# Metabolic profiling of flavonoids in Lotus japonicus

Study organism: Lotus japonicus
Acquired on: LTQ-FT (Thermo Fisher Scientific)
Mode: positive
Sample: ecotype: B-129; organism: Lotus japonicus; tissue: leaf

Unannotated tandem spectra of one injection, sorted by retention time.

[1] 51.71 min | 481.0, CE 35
# vs, over 50%
438.1, 440.0
# s, 15 to 50%
439.4, 441.0
# m, 4 to 15%
455.5, 456.8, 457.6

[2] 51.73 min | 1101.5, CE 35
# vs, over 50%
665.2
# s, 15 to 50%
647.3, 666.3, 1043.4, 1083.6
# m, 4 to 15%
339.2, 485.3, 486.3, 607.3, 648.4, 891.5, 892.4, 1044.4, 1084.6

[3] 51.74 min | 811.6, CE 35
# vs, over 50%
736.6
# s, 15 to 50%
680.1, 737.4, 788.1
# m, 4 to 15%
438.0, 665.8, 666.5, 681.0, 722.6, 789.0, 793.2, 801.5, 802.1
# w, up to 4%
728.6

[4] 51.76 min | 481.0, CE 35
# vs, over 50%
440.0
# s, 15 to 50%
438.0, 439.2, 441.0, 457.4
# w, up to 4%
455.7

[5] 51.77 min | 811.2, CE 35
# vs, over 50%
736.6
# s, 15 to 50%
680.1, 737.5
# m, 4 to 15%
308.2, 438.1, 665.8, 666.6, 680.9, 722.6, 727.7, 788.1, 793.1, 794.1, 802.2

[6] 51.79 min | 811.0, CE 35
# vs, over 50%
736.5
# s, 15 to 50%
680.1, 737.6, 788.0
# m, 4 to 15%
308.3, 438.1, 665.7, 666.5, 681.2, 722.4, 723.0, 793.6, 802.0
# w, up to 4%
792.9

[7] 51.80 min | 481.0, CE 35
# vs, over 50%
440.0
# s, 15 to 50%
438.0, 439.2, 441.1
# m, 4 to 15%
455.6, 456.8, 457.6

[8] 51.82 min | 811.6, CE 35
# vs, over 50%
736.6
# s, 15 to 50%
679.8, 680.5, 737.5, 788.1, 801.9
# m, 4 to 15%
438.0, 666.1, 681.5, 722.7, 788.9, 793.2
# w, up to 4%
794.0

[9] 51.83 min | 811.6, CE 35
# vs, over 50%
736.8
# s, 15 to 50%
680.0, 680.8
# m, 4 to 15%
438.1, 666.0, 666.7, 722.8, 788.2, 793.3
# w, up to 4%
727.8, 789.1, 801.8

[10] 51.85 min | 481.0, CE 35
# vs, over 50%
440.0
# s, 15 to 50%
441.0
# m, 4 to 15%
439.0, 457.0, 457.6

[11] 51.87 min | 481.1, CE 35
# vs, over 50%
440.0
# s, 15 to 50%
439.2, 441.1
# m, 4 to 15%
456.8, 457.6

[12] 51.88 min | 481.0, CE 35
# vs, over 50%
440.0
# s, 15 to 50%
439.2, 457.5
# m, 4 to 15%
441.0

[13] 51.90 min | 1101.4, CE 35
# vs, over 50%
665.3
# s, 15 to 50%
647.3, 666.3, 1043.4, 1083.6
# m, 4 to 15%
339.3, 485.3, 486.2, 607.3, 648.2, 834.4, 891.5, 892.3, 1084.7

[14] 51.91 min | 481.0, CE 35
# vs, over 50%
440.0
# s, 15 to 50%
438.1, 439.4, 441.0
# m, 4 to 15%
455.7, 456.8, 457.6

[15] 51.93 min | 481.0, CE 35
# vs, over 50%
440.0
# s, 15 to 50%
438.0, 439.2, 457.5
# m, 4 to 15%
441.0, 456.7
# w, up to 4%
455.7

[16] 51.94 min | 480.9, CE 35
# vs, over 50%
440.0
# s, 15 to 50%
441.1
# m, 4 to 15%
438.0, 439.0, 457.6
# w, up to 4%
456.8

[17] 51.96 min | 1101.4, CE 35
# vs, over 50%
665.2
# s, 15 to 50%
647.2, 666.4, 1043.4, 1083.5
# m, 4 to 15%
339.1, 391.4, 485.2, 486.3, 648.2, 745.6, 891.6, 892.5, 1084.6

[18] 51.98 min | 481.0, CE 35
# vs, over 50%
440.0
# m, 4 to 15%
439.0, 441.0, 457.5
# w, up to 4%
438.0

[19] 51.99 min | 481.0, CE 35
# vs, over 50%
440.0
# s, 15 to 50%
439.2, 441.0, 457.6
# m, 4 to 15%
438.0
# w, up to 4%
455.7, 456.8

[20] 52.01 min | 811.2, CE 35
# vs, over 50%
736.6
# s, 15 to 50%
680.1, 737.5, 787.9
# m, 4 to 15%
438.1, 665.9, 666.5, 681.1, 722.4, 723.0, 728.3, 792.8, 793.5, 802.0

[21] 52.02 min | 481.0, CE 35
# vs, over 50%
440.0
# s, 15 to 50%
439.2, 441.0, 457.5
# m, 4 to 15%
456.7

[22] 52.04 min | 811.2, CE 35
# vs, over 50%
736.6
# s, 15 to 50%
680.0, 737.5
# m, 4 to 15%
438.1, 666.0, 681.2, 722.6, 728.1, 787.9, 789.0, 793.1, 794.6, 801.6
# w, up to 4%
723.6

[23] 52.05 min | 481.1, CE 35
# vs, over 50%
440.0
# s, 15 to 50%
439.2, 441.0, 457.6
# m, 4 to 15%
456.9

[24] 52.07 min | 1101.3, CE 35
# vs, over 50%
665.2
# s, 15 to 50%
647.3, 892.4, 1043.4, 1083.5
# m, 4 to 15%
339.2, 485.3, 486.3, 607.4, 632.3, 648.4, 666.3, 891.3, 1084.5

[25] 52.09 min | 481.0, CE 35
# vs, over 50%
439.9
# s, 15 to 50%
440.9, 457.6
# m, 4 to 15%
438.1, 439.0, 456.6

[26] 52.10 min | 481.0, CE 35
# vs, over 50%
440.0
# s, 15 to 50%
439.2, 441.0, 457.5
# m, 4 to 15%
456.5
# w, up to 4%
438.1

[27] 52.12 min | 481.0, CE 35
# vs, over 50%
440.0
# s, 15 to 50%
439.2, 441.1
# m, 4 to 15%
456.8, 457.6

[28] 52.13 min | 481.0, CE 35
# vs, over 50%
440.0
# s, 15 to 50%
439.2, 441.1, 457.6
# w, up to 4%
456.3

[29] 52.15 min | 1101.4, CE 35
# vs, over 50%
665.3
# s, 15 to 50%
607.3, 647.4, 666.4, 1043.4, 1083.5
# m, 4 to 15%
485.3, 486.4, 648.3, 834.2, 891.8, 892.5, 1044.5, 1084.6

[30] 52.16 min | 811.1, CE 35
# vs, over 50%
736.5
# s, 15 to 50%
680.0, 737.3
# m, 4 to 15%
438.0, 666.0, 681.0, 722.6, 727.6, 728.7, 738.0, 788.1, 788.9, 793.6, 801.7

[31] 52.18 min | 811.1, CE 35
# vs, over 50%
736.6
# s, 15 to 50%
680.1, 737.5
# m, 4 to 15%
438.0, 665.8, 666.5, 681.1, 722.4, 723.2, 787.8, 788.5, 793.1, 794.1, 801.6

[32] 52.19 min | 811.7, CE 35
# vs, over 50%
736.6
# s, 15 to 50%
680.0, 737.5, 788.1
# m, 4 to 15%
438.0, 666.0, 681.0, 722.6, 727.9, 789.1, 793.1, 801.8
# w, up to 4%
793.9

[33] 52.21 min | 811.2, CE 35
# vs, over 50%
736.6
# s, 15 to 50%
680.1, 737.4
# m, 4 to 15%
438.1, 666.0, 667.0, 680.9, 722.4, 723.5, 727.8, 787.9, 788.7, 793.3, 801.7

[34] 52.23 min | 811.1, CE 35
# vs, over 50%
680.1, 736.3, 737.0
# s, 15 to 50%
438.0, 681.1, 722.6, 788.1
# m, 4 to 15%
666.1, 728.0, 737.9, 789.1, 792.8, 793.6, 801.8

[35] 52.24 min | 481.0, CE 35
# vs, over 50%
440.0
# s, 15 to 50%
441.0
# m, 4 to 15%
439.0, 456.7, 457.6

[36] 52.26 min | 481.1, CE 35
# vs, over 50%
440.0
# s, 15 to 50%
457.4
# m, 4 to 15%
439.1, 441.1
# w, up to 4%
438.1

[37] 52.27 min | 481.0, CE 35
# vs, over 50%
440.0
# s, 15 to 50%
439.2, 457.6
# m, 4 to 15%
441.0
# w, up to 4%
456.7

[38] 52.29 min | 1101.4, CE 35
# vs, over 50%
665.2
# s, 15 to 50%
647.3, 666.2, 1043.3, 1083.5
# m, 4 to 15%
485.3, 486.3, 607.3, 648.3, 745.2, 859.4, 891.6, 892.4, 1084.7

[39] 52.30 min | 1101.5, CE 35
# vs, over 50%
665.3
# s, 15 to 50%
485.4, 647.3, 666.3, 892.4, 1043.4, 1083.6
# m, 4 to 15%
339.2, 486.3, 607.3, 632.3, 648.3, 1044.5, 1084.7

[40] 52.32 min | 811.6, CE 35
# vs, over 50%
736.6
# s, 15 to 50%
680.1, 737.6
# m, 4 to 15%
438.1, 666.1, 681.1, 722.6, 787.8, 788.5, 793.6, 801.8
# w, up to 4%
727.7

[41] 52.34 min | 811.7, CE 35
# vs, over 50%
736.6
# s, 15 to 50%
679.8, 680.6, 737.5, 788.1
# m, 4 to 15%
437.9, 666.0, 681.6, 722.7, 789.0, 793.1, 801.8
# w, up to 4%
794.0

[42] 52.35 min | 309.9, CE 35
# vs, over 50%
244.1, 246.1, 268.0, 280.1, 282.1
# s, 15 to 50%
202.0, 204.1, 209.1, 245.1, 247.1, 266.0, 281.3
# m, 4 to 15%
175.1, 208.1

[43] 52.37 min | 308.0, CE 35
# vs, over 50%
244.0, 265.9, 280.0
# s, 15 to 50%
202.0, 245.1, 266.9
# m, 4 to 15%
175.0, 208.1, 209.2, 281.1
# w, up to 4%
180.0

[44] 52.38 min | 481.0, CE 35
# vs, over 50%
440.0
# m, 4 to 15%
439.0, 441.0, 456.8, 457.6

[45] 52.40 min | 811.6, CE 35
# vs, over 50%
736.6
# s, 15 to 50%
680.1, 737.5, 788.0
# m, 4 to 15%
438.0, 666.1, 681.1, 722.6, 727.7, 789.1, 793.2, 794.0, 801.9

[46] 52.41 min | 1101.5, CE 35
# vs, over 50%
665.3, 1043.4
# s, 15 to 50%
486.2, 647.3, 666.4, 892.5, 1044.5, 1083.5, 1084.6
# m, 4 to 15%
339.1, 485.3, 607.3, 648.2, 891.6

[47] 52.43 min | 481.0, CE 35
# vs, over 50%
439.9
# s, 15 to 50%
441.0, 457.6
# m, 4 to 15%
439.0
# w, up to 4%
456.5

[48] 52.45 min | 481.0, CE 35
# vs, over 50%
440.0
# s, 15 to 50%
439.2, 441.0, 457.6
# m, 4 to 15%
456.6

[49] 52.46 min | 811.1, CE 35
# vs, over 50%
736.6
# s, 15 to 50%
680.0, 737.6
# m, 4 to 15%
438.0, 665.9, 666.6, 681.2, 722.6, 723.5, 788.2, 793.4, 801.7

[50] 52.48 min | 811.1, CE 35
# vs, over 50%
736.6
# s, 15 to 50%
679.8, 680.5, 737.5
# m, 4 to 15%
438.0, 666.1, 722.6, 788.1, 789.0, 793.3, 801.6
# w, up to 4%
727.7

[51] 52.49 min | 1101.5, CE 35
# vs, over 50%
665.3
# s, 15 to 50%
647.3, 1043.4, 1083.5
# m, 4 to 15%
339.3, 485.4, 486.3, 504.3, 607.3, 632.4, 666.4, 891.3, 892.3, 1084.6

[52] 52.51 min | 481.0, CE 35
# vs, over 50%
440.0
# s, 15 to 50%
439.2, 441.0
# m, 4 to 15%
456.8, 457.5
# w, up to 4%
438.0

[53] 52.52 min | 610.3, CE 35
# vs, over 50%
397.3, 448.2
# s, 15 to 50%
398.3, 436.1, 449.2, 577.3
# m, 4 to 15%
195.2, 236.2, 365.2, 368.3, 437.1, 578.3
# w, up to 4%
366.3, 399.4

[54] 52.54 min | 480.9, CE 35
# vs, over 50%
438.0, 440.0
# s, 15 to 50%
439.2, 441.0, 457.6
# m, 4 to 15%
455.5, 456.7

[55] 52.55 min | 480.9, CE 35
# vs, over 50%
438.0, 440.0
# s, 15 to 50%
439.2, 441.0, 457.5
# m, 4 to 15%
455.3
# w, up to 4%
455.9

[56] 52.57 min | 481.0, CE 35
# vs, over 50%
440.0
# s, 15 to 50%
441.0, 457.5
# m, 4 to 15%
439.0
# w, up to 4%
456.7

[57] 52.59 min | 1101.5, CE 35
# vs, over 50%
665.3
# s, 15 to 50%
647.3, 1043.4, 1083.5
# m, 4 to 15%
339.2, 485.4, 486.3, 607.3, 648.3, 666.3, 859.5, 891.4, 892.4, 1084.6

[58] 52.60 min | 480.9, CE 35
# vs, over 50%
440.0
# s, 15 to 50%
438.1, 439.4, 441.0, 457.5
# m, 4 to 15%
455.5

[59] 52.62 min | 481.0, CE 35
# vs, over 50%
440.0
# s, 15 to 50%
439.1, 441.1, 457.6
# m, 4 to 15%
456.9
# w, up to 4%
438.0

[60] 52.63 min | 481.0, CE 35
# vs, over 50%
440.0
# s, 15 to 50%
441.0
# m, 4 to 15%
438.1, 439.1, 457.5
# w, up to 4%
456.7

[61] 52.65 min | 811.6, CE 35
# vs, over 50%
736.6
# s, 15 to 50%
680.1, 737.6
# m, 4 to 15%
438.1, 666.3, 680.9, 722.6, 788.0, 793.6, 801.7
# w, up to 4%
681.5, 788.9, 794.5

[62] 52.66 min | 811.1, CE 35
# vs, over 50%
736.6
# s, 15 to 50%
680.0, 737.5, 788.1
# m, 4 to 15%
438.0, 665.8, 666.5, 681.0, 722.6, 723.5, 727.7, 789.0, 793.2, 801.7

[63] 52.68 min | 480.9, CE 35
# vs, over 50%
438.1, 440.0
# s, 15 to 50%
441.0
# m, 4 to 15%
439.0, 455.5, 457.5
# w, up to 4%
456.6

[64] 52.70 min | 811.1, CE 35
# vs, over 50%
680.1, 736.3, 737.0
# s, 15 to 50%
788.5
# m, 4 to 15%
438.0, 665.8, 681.1, 722.3, 723.0, 728.0, 738.0, 787.9, 793.2, 801.8

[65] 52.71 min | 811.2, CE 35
# vs, over 50%
736.6
# s, 15 to 50%
680.0, 737.5
# m, 4 to 15%
438.1, 666.4, 681.1, 722.7, 788.1, 793.6, 801.8
# w, up to 4%
456.2, 665.7

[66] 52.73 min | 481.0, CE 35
# vs, over 50%
440.0
# s, 15 to 50%
439.2, 441.0, 457.6
# m, 4 to 15%
438.0
# w, up to 4%
456.8

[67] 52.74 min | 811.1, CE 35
# vs, over 50%
736.5
# s, 15 to 50%
680.1, 737.6, 788.1
# m, 4 to 15%
438.0, 666.0, 681.0, 722.6, 789.0, 792.9, 793.6, 801.5
# w, up to 4%
723.3

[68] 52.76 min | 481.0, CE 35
# vs, over 50%
438.1, 440.1
# s, 15 to 50%
439.3, 441.0, 457.4
# m, 4 to 15%
455.6

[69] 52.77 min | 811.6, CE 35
# vs, over 50%
680.0, 736.4, 737.0
# s, 15 to 50%
666.1, 722.6, 788.0, 801.8
# m, 4 to 15%
438.0, 681.0, 723.6, 728.1, 738.0, 789.0, 793.2

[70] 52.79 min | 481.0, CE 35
# vs, over 50%
440.0
# s, 15 to 50%
438.1
# m, 4 to 15%
439.1, 441.0, 455.7, 457.6
# w, up to 4%
456.8

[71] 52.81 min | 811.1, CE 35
# vs, over 50%
736.6
# s, 15 to 50%
680.1, 737.5
# m, 4 to 15%
438.1, 666.1, 681.0, 722.3, 723.0, 787.9, 788.6, 793.6, 802.1
# w, up to 4%
727.7, 728.5

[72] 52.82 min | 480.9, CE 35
# vs, over 50%
440.0
# s, 15 to 50%
439.2, 441.0, 457.5
# m, 4 to 15%
438.0, 456.6

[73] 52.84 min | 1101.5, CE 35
# vs, over 50%
665.3
# s, 15 to 50%
647.3, 666.2, 1043.3, 1083.6
# m, 4 to 15%
339.3, 485.3, 486.2, 607.2, 648.3, 891.5, 892.4, 1044.4, 1084.6

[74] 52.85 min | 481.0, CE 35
# vs, over 50%
440.0
# s, 15 to 50%
439.2, 441.1, 457.5
# m, 4 to 15%
438.0

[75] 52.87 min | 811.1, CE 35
# vs, over 50%
736.6
# s, 15 to 50%
680.1, 737.5, 788.1
# m, 4 to 15%
438.0, 665.9, 681.0, 722.6, 788.9, 793.1, 794.0, 801.9
# w, up to 4%
666.8, 727.7

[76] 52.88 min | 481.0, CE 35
# vs, over 50%
440.0
# s, 15 to 50%
441.0, 457.3
# m, 4 to 15%
439.0
# w, up to 4%
438.0

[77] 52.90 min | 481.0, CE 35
# vs, over 50%
440.0
# s, 15 to 50%
438.0, 441.0
# m, 4 to 15%
439.1, 457.5

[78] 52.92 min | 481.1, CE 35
# vs, over 50%
440.0
# s, 15 to 50%
439.2, 441.0, 457.6
# w, up to 4%
456.8

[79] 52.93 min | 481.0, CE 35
# vs, over 50%
440.0
# s, 15 to 50%
439.2, 440.9
# m, 4 to 15%
457.6

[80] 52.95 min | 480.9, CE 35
# vs, over 50%
440.0
# s, 15 to 50%
438.0, 439.2, 441.1, 457.6
# m, 4 to 15%
455.6, 456.7

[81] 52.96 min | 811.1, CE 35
# vs, over 50%
736.6
# s, 15 to 50%
680.1, 737.5, 788.1
# m, 4 to 15%
438.2, 665.8, 666.5, 681.1, 722.3, 723.2, 789.0, 793.3, 794.0, 801.8

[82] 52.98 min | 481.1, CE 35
# vs, over 50%
440.0
# s, 15 to 50%
441.1, 457.5
# m, 4 to 15%
439.0
# w, up to 4%
456.4

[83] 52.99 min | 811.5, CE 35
# vs, over 50%
736.6
# s, 15 to 50%
680.1, 737.5
# m, 4 to 15%
437.9, 666.1, 680.9, 722.6, 723.5, 787.8, 788.5, 793.2, 801.9
# w, up to 4%
728.1, 794.1

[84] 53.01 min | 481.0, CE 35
# vs, over 50%
440.0
# s, 15 to 50%
439.2, 441.0, 457.5
# m, 4 to 15%
438.0
# w, up to 4%
456.5

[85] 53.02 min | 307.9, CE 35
# vs, over 50%
244.1, 266.0, 280.0
# s, 15 to 50%
202.0, 245.1
# m, 4 to 15%
175.0, 180.1, 208.1, 209.1, 266.9, 281.0
# w, up to 4%
203.0, 238.0

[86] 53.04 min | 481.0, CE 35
# vs, over 50%
440.0
# s, 15 to 50%
439.2, 441.0
# m, 4 to 15%
457.6
# w, up to 4%
456.8

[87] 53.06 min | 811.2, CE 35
# vs, over 50%
736.6
# s, 15 to 50%
680.1, 737.4, 788.1
# m, 4 to 15%
438.1, 666.0, 681.0, 722.6, 727.7, 738.1, 789.2, 793.3, 794.1, 801.8

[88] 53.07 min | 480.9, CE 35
# vs, over 50%
438.1, 440.1
# s, 15 to 50%
439.3, 457.5
# m, 4 to 15%
441.0, 455.5, 456.7

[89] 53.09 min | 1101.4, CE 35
# vs, over 50%
665.3
# s, 15 to 50%
647.4, 1043.4, 1083.6
# m, 4 to 15%
339.3, 485.3, 486.3, 607.3, 632.3, 666.3, 834.4, 891.4, 892.3, 1084.6

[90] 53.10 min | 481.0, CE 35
# vs, over 50%
440.0
# s, 15 to 50%
441.1, 457.5
# m, 4 to 15%
439.0

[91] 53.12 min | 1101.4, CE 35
# vs, over 50%
665.3
# s, 15 to 50%
647.3, 1043.4, 1083.5
# m, 4 to 15%
485.3, 486.3, 504.2, 607.3, 648.3, 666.3, 745.3, 891.3, 892.3, 1084.7
